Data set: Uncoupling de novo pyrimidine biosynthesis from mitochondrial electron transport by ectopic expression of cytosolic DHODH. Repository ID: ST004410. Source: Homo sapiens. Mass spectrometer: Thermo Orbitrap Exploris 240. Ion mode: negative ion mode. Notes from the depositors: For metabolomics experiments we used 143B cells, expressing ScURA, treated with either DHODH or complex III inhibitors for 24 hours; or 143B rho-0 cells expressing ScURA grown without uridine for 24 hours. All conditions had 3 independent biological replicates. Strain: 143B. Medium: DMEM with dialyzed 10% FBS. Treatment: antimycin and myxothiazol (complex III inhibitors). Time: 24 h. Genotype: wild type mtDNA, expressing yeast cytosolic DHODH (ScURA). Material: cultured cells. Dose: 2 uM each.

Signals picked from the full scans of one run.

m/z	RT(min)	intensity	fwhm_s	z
76.970	6.45	7.7e4	16	-
766.003	6.45	7.6e4	9	-
781.008	6.45	7.0e4	13	-
60.995	6.49	3.5e5	6	-
836.674	6.49	1.5e5	16	-
782.339	6.49	1.2e5	29	-
623.996	6.49	6.9e4	7	-
87.009	6.50	8.8e5	7	-
60.999	6.50	2.5e5	5	-
839.337	6.50	1.2e5	6	-
290.088	6.52	1.7e5	11	-
696.664	6.52	1.6e5	28	-
803.336	6.52	1.1e5	14	-
498.990	6.53	1.0e5	19	-
175.072	6.53	9.5e4	10	-
800.673	6.53	9.0e4	12	-
271.228	6.53	6.1e4	7	-
286.912	6.55	7.3e5	5	-
210.932	6.55	6.4e5	4	-
165.837	6.55	6.1e5	46	-
288.909	6.55	3.8e5	6	-
166.834	6.55	3.7e5	5	-
232.925	6.55	3.6e5	4	-
172.958	6.55	2.6e5	7	-
160.841	6.55	2.5e5	6	-
202.803	6.55	1.2e5	6	-
89.970	6.55	1.2e5	14	-
462.989	6.55	1.1e5	8	-
201.077	6.55	7.6e4	8	-
165.041	6.56	5.0e4	9	-
657.334	6.58	6.0e4	17	-
61.000	6.59	1.9e5	6	-
693.336	6.59	1.6e5	7	-
695.333	6.61	1.8e5	19	-
498.324	6.61	1.5e5	7	-
785.668	6.61	1.2e5	9	-
215.129	6.61	7.7e4	6	-
245.114	6.62	2.5e5	7	-
836.009	6.62	1.9e5	13	-
162.041	6.62	1.5e5	5	-
247.094	6.62	9.1e4	5	-
551.328	6.62	8.0e4	7	-
299.026	6.62	6.3e4	5	-
694.001	6.64	2.0e5	14	-
730.002	6.64	1.1e5	7	-
607.659	6.64	1.1e5	10	-
369.098	6.64	7.1e4	10	-
114.020	6.64	4.8e4	7	-
281.078	6.66	7.2e5	10	1
287.052	6.66	7.8e4	11	-
641.663	6.66	7.5e4	15	-
164.039	6.67	7.3e5	8	-
839.337	6.67	1.3e5	15	-
409.986	6.67	9.1e4	13	-
199.098	6.67	8.0e4	12	-
346.890	6.67	7.6e4	14	-
587.994	6.67	6.9e4	7	-
643.661	6.67	6.7e4	6	-
61.006	6.67	5.5e4	8	-
128.997	6.67	5.1e4	7	-
181.072	6.69	4.0e5	7	-
233.078	6.69	3.8e5	6	-
289.070	6.69	1.3e5	12	-
291.067	6.69	5.4e4	7	-
82.030	6.69	5.0e4	9	-
70.946	6.70	1.1e6	20	-
72.943	6.70	8.9e5	15	-
273.120	6.70	2.3e5	11	-
785.002	6.70	1.9e5	20	-
802.671	6.70	1.5e5	8	-
766.002	6.70	1.1e5	21	-
659.331	6.70	9.8e4	15	-
490.489	6.70	7.3e4	19	-
237.134	6.70	6.3e4	6	-
497.658	6.72	9.9e4	18	-
161.057	6.72	9.2e4	7	-
200.015	6.72	7.6e4	7	-
781.673	6.72	7.4e4	14	-
181.072	6.73	3.2e5	6	-
660.663	6.73	1.3e5	7	-
354.985	6.73	1.1e5	7	-
220.049	6.73	7.6e4	10	-
61.000	6.75	1.9e5	14	-
552.659	6.75	1.0e5	30	-
596.495	6.75	7.8e4	17	-
232.094	6.75	6.1e4	6	-
800.673	6.76	1.1e5	7	-
211.001	6.76	1.1e5	7	-
286.912	6.76	7.0e4	6	-
383.114	6.76	6.7e4	6	-
86.025	6.76	5.4e4	7	-
89.043	6.76	5.0e4	7	-
111.020	6.76	4.6e4	12	-
197.808	6.78	3.1e5	5	-
195.811	6.78	2.5e5	6	-
199.805	6.78	2.1e5	4	-
676.999	6.78	1.0e5	8	-
160.842	6.78	1.0e5	13	-
768.000	6.78	7.4e4	13	-
804.001	6.78	7.1e4	19	-
102.064	6.78	6.3e4	9	-
61.006	6.78	6.3e4	14	-
496.992	6.78	5.7e4	7	-
624.661	6.78	5.6e4	17	-
97.974	6.78	4.4e4	7	-
122.025	6.78	4.4e4	9	-
87.009	6.79	1.2e6	12	-
197.973	6.79	1.9e5	28	-
783.006	6.79	1.7e5	14	-
692.670	6.79	9.1e4	17	-
787.000	6.79	8.9e4	19	-
187.098	6.79	8.6e4	26	-
640.332	6.79	8.4e4	15	-
158.082	6.79	7.4e4	7	-
333.220	6.79	7.2e4	17	-
803.336	6.79	6.9e4	9	-
839.004	6.81	1.4e5	11	-
252.055	6.81	1.1e5	10	-
211.084	6.81	9.1e4	10	-
818.341	6.81	9.0e4	8	-
463.987	6.81	8.2e4	12	-
657.999	6.81	7.1e4	4	-
144.030	6.81	7.0e4	7	-
460.992	6.81	6.5e4	16	-
143.108	6.81	5.3e4	10	-
165.041	6.83	1.8e5	6	-
192.051	6.83	1.6e5	7	-
286.880	6.83	1.2e5	33	-
640.998	6.83	8.7e4	7	-
587.995	6.83	6.8e4	7	-
138.020	6.83	5.6e4	7	-
233.155	6.83	4.6e4	8	-
87.973	6.84	2.7e5	19	-
193.979	6.84	2.6e5	19	-
835.343	6.84	8.0e4	19	-
330.481	6.84	8.0e4	16	-
786.001	6.84	7.9e4	20	-
301.983	6.84	7.5e4	20	-
357.981	6.84	7.4e4	8	-
517.323	6.84	6.8e4	8	-
625.992	6.84	6.4e4	7	-
117.056	6.84	6.1e4	11	-
144.992	6.84	5.5e4	6	-
256.240	6.84	5.0e4	7	-
128.035	6.86	6.9e5	18	-
191.067	6.86	1.2e5	9	-
303.980	6.86	8.0e4	12	-
96.009	6.86	4.4e4	6	-
106.923	6.86	3.7e4	8	-
87.009	6.87	1.2e6	22	1
293.207	6.87	1.6e5	19	-
837.007	6.87	1.2e5	25	-
320.244	6.87	1.1e5	10	-
212.979	6.87	9.2e4	27	-
140.976	6.89	3.0e5	31	-
112.999	6.89	2.2e5	29	-
840.003	6.89	1.4e5	10	-
819.007	6.89	1.0e5	5	-
624.994	6.89	8.0e4	6	-
606.993	6.89	7.0e4	14	-
642.995	6.89	6.4e4	9	-
161.046	6.89	5.4e4	6	-
217.030	6.90	1.1e6	4	-
195.976	6.90	3.0e5	14	-
131.046	6.90	2.3e5	8	-
96.972	6.90	1.8e5	6	-
329.483	6.90	1.7e5	6	-
144.970	6.90	1.5e5	11	-
356.982	6.90	1.2e5	14	-
498.990	6.90	1.1e5	12	-
354.985	6.90	9.2e4	6	-
280.104	6.90	7.2e4	9	-
123.949	6.90	6.6e4	7	-
72.943	6.92	1.5e6	14	-
116.035	6.92	1.8e5	26	-
641.663	6.92	1.2e5	10	-
288.877	6.92	8.8e4	25	-
331.480	6.92	8.4e4	12	-
318.980	6.92	7.5e4	17	-
96.972	6.92	6.7e4	4	-
605.663	6.92	6.4e4	8	-
291.210	6.93	4.6e5	22	-
74.940	6.93	3.5e5	17	-
142.973	6.93	3.2e5	22	-
321.238	6.93	1.5e5	21	-
89.970	6.93	1.5e5	16	-
784.004	6.93	1.4e5	11	-
515.992	6.93	1.4e5	7	-
659.332	6.93	1.0e5	8	-
766.669	6.93	9.6e4	14	-
658.665	6.93	8.7e4	10	-
118.051	6.95	5.4e5	4	-
68.996	6.95	5.3e5	28	-
319.241	6.95	4.8e5	24	-
195.051	6.95	4.2e5	4	-
838.006	6.95	2.5e5	12	-
168.989	6.95	1.9e5	18	-
99.009	6.95	1.2e5	39	-
767.336	6.95	1.2e5	5	-
499.655	6.95	1.2e5	20	-
623.995	6.95	1.1e5	5	-
114.020	6.95	6.1e4	14	-
162.982	6.97	5.5e5	18	-
118.993	6.97	2.8e5	19	-
621.999	6.97	1.3e5	9	-
117.019	6.98	1.4e6	24	-
128.035	6.98	1.0e6	9	1
164.840	6.98	6.6e5	5	-
347.102	6.98	3.7e5	12	-
145.051	6.98	2.2e5	11	-
72.993	6.98	2.1e5	23	-
164.838	6.98	2.1e5	3	-
418.112	6.98	1.7e5	13	-
166.837	6.98	1.6e5	5	-
377.085	6.98	1.4e5	6	-
129.056	7.00	5.2e5	54	-
290.088	7.00	5.2e5	4	-
326.065	7.00	4.7e5	3	-
344.075	7.00	4.5e5	3	-
208.935	7.00	4.2e5	4	-
202.083	7.00	2.9e5	5	-
162.839	7.00	1.7e5	5	-
269.212	7.01	6.6e5	21	-
197.808	7.01	6.2e5	6	-
195.811	7.01	5.6e5	4	-
219.034	7.01	5.5e5	12	-
159.066	7.01	1.9e5	11	-
88.004	7.03	6.4e5	21	-
115.040	7.03	5.3e5	30	-
171.103	7.03	4.2e5	19	-
366.057	7.03	3.4e5	4	-
305.045	7.03	2.0e5	10	-
293.076	7.03	1.9e5	20	-
277.051	7.03	1.9e5	8	-
184.961	7.03	1.8e5	7	-
171.066	7.03	1.6e5	7	-
121.030	7.03	1.4e5	11	-
213.186	7.03	1.2e5	13	-
275.054	7.04	4.3e5	10	-
171.139	7.04	3.8e5	9	-
808.119	7.04	3.1e5	8	-
352.027	7.04	2.7e5	10	-
199.134	7.04	2.4e5	23	-
157.051	7.04	1.5e5	20	-
403.555	7.06	5.3e5	10	2
227.202	7.06	4.1e5	26	-
170.997	7.06	2.4e5	39	-
493.587	7.06	2.3e5	7	-
103.999	7.06	2.2e5	24	-
270.216	7.06	1.7e5	15	-
242.103	7.06	1.6e5	8	-
297.243	7.07	3.4e5	20	-
241.217	7.07	2.5e5	14	-
115.004	7.07	2.5e5	19	-
217.037	7.09	1.5e6	17	-
231.099	7.09	9.0e5	8	-
306.100	7.09	5.4e5	7	-
293.010	7.09	5.2e5	7	-
331.002	7.09	3.8e5	7	-
377.085	7.09	1.7e5	7	-
74.025	7.11	1.2e6	10	-
329.006	7.11	5.8e5	7	-
412.087	7.11	4.6e5	8	-
178.007	7.11	3.5e5	8	-
87.045	7.11	2.3e5	10	-
470.045	7.11	2.2e5	6	-
295.007	7.11	2.2e5	11	-
293.176	7.11	2.0e5	13	-
129.019	7.11	1.8e5	20	-
233.043	7.11	1.6e5	19	-
176.010	7.12	9.8e5	9	-
134.895	7.12	5.4e5	12	-
136.892	7.12	2.2e5	16	-
414.546	7.12	1.9e5	4	-
116.072	7.12	1.6e5	11	-
161.057	7.14	4.2e5	10	-
88.004	7.14	3.8e5	22	-
185.118	7.14	2.8e5	16	-
157.087	7.14	2.6e5	20	-
165.041	7.14	2.5e5	12	-
61.005	7.14	2.0e5	18	-
281.249	7.15	3.0e5	15	-
433.112	7.15	2.8e5	6	-
350.030	7.15	2.5e5	12	-
259.091	7.17	7.1e5	6	-
253.217	7.17	3.7e5	55	-
294.069	7.18	9.0e5	18	-
375.153	7.18	6.1e5	11	-
347.074	7.18	3.3e5	10	-
143.071	7.18	3.2e5	8	-
200.054	7.18	3.0e5	12	-
238.128	7.18	1.2e5	9	-
390.143	7.20	2.3e5	17	-
256.241	7.20	1.8e5	12	-
367.111	7.20	1.7e5	27	-
171.139	7.21	4.6e5	8	-
245.043	7.21	2.2e5	8	-
432.059	7.21	2.0e5	8	-
78.959	7.21	1.9e5	17	-
213.150	7.21	1.9e5	18	-
256.096	7.23	7.8e5	10	-
165.019	7.23	4.6e5	10	-
184.961	7.23	1.9e5	10	-
101.024	7.24	1.7e6	13	1
197.022	7.24	5.8e5	11	-
61.000	7.24	5.7e5	7	-
83.014	7.24	2.8e5	17	-
549.175	7.24	2.4e5	11	-
436.158	7.26	1.4e6	11	1
381.110	7.26	7.1e5	7	-
304.071	7.26	6.6e5	6	-
282.065	7.26	4.6e5	15	-
693.261	7.26	2.8e5	7	-
316.117	7.28	6.5e5	9	-
354.072	7.28	2.8e5	20	-
387.164	7.28	2.7e5	6	-
346.127	7.28	2.5e5	7	-
165.041	7.28	1.9e5	7	-
376.137	7.28	1.7e5	8	-
86.025	7.28	1.6e5	5	-
328.117	7.29	1.0e6	10	-
638.204	7.29	3.3e5	9	-
185.082	7.29	1.9e5	8	-
237.134	7.29	1.4e5	9	-
131.035	7.31	5.1e5	18	-
130.087	7.31	2.9e5	32	-
192.988	7.31	2.8e5	5	-
310.126	7.32	7.1e5	8	-
188.068	7.32	5.1e5	8	-
180.059	7.32	3.6e5	15	-
76.970	7.32	3.2e5	9	-
249.109	7.32	3.2e5	10	-
90.028	7.32	2.6e5	33	-
130.062	7.32	2.4e5	6	-
401.075	7.32	1.6e5	7	-
116.929	7.34	7.7e5	6	-
381.101	7.34	2.6e5	13	-
216.039	7.34	2.2e5	16	-
473.239	7.34	1.6e5	6	-
129.019	7.34	1.4e5	17	-
119.035	7.35	1.2e6	19	-
166.054	7.35	8.3e5	34	-
402.164	7.35	4.2e5	16	-
95.014	7.35	3.6e5	13	-
268.104	7.35	2.5e5	6	-
161.046	7.37	1.4e6	14	-
143.035	7.37	1.1e6	16	-
242.052	7.37	9.7e5	17	-
85.030	7.37	5.1e5	20	-
196.054	7.37	3.8e5	5	-
149.046	7.37	3.7e5	12	-
546.172	7.37	3.0e5	19	-
421.586	7.37	2.2e5	6	-
141.017	7.37	2.0e5	15	-
793.171	7.37	1.8e5	6	-
547.168	7.38	1.1e6	12	1
277.033	7.38	6.7e5	24	-
383.099	7.38	3.3e5	13	-
508.122	7.38	2.7e5	6	-
188.093	7.38	1.8e5	7	-
269.249	7.38	1.6e5	19	-
171.066	7.38	1.6e5	13	-
97.030	7.38	1.3e5	7	-
75.009	7.40	1.3e6	32	-
366.108	7.40	9.4e5	25	-
73.030	7.40	6.1e5	44	-
239.065	7.40	3.7e5	6	-
243.027	7.40	2.6e5	9	-
125.024	7.40	2.1e5	18	-
205.160	7.40	2.0e5	9	-
417.187	7.42	6.5e5	22	-
309.109	7.42	3.9e5	6	-
457.167	7.42	3.5e5	16	-
842.165	7.43	6.0e5	11	1
72.993	7.43	2.2e5	27	-
99.009	7.43	2.2e5	10	-
257.078	7.43	2.0e5	8	-
541.057	7.43	1.5e5	6	-
369.109	7.43	1.3e5	12	-
664.118	7.45	9.6e5	9	1
237.124	7.45	7.0e5	45	-
496.109	7.45	6.3e5	9	-
218.067	7.45	3.5e5	10	-
403.102	7.45	2.7e5	8	-
385.146	7.46	3.1e5	10	-
657.124	7.46	2.1e5	6	-
203.020	7.48	1.2e6	5	-
344.032	7.48	2.2e5	14	-
308.080	7.51	6.2e5	5	-
307.115	7.51	4.3e5	10	-
327.130	7.51	3.8e5	12	-
145.056	7.51	2.6e5	14	-
87.045	7.51	1.8e5	16	-
199.134	7.51	1.4e5	7	-
481.164	7.52	6.1e5	10	-
157.123	7.52	2.6e5	49	-
475.147	7.52	2.5e5	10	-
128.035	7.54	1.6e6	6	-
356.149	7.54	7.3e5	16	-
495.115	7.54	2.7e5	8	-
